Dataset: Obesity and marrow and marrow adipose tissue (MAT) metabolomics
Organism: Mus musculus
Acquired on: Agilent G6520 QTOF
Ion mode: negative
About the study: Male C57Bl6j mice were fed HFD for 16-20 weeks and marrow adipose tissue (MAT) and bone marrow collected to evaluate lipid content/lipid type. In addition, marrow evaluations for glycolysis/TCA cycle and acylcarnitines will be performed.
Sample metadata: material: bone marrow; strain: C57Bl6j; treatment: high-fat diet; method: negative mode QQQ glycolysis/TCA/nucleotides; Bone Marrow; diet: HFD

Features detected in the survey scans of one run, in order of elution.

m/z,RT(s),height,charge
484.975,1188,1.2e3,-
422.088,1189,4.7e3,-
502.996,1189,4.0e3,-
1067.543,1189,2.7e3,1
740.188,1189,2.3e3,1
134.895,1189,1.7e3,-
442.955,1190,3.5e3,1
771.286,1190,3.2e3,1
1067.795,1190,2.1e3,-
458.930,1190,1.8e3,-
843.390,1190,1.6e3,2
194.908,1190,1.3e3,-
385.135,1190,1.2e3,-
298.070,1191,2.5e3,-
488.981,1191,1.8e3,-
496.581,1191,1.6e3,2
667.785,1192,1.2e3,2
249.974,1193,1.2e3,-
133.013,1194,1.3e3,-
146.045,1194,1.2e3,-
662.159,1196,4.3e3,1
330.576,1196,3.3e3,1
663.159,1196,1.6e3,1
485.067,1196,1.6e3,-
310.900,1197,1.5e3,-
614.116,1197,1.4e3,-
195.811,1197,1.4e3,-
205.036,1198,1.2e3,-
247.042,1199,2.5e3,-
234.920,1199,2.3e3,1
940.920,1200,1.7e3,2
601.011,1201,2.6e3,1
616.983,1202,2.3e3,1
433.295,1202,1.3e3,-
197.808,1203,1.6e3,-
275.021,1203,1.2e3,-
290.968,1204,3.2e3,-
325.018,1204,2.3e3,-
345.089,1204,1.2e3,-
336.900,1205,1.3e3,-
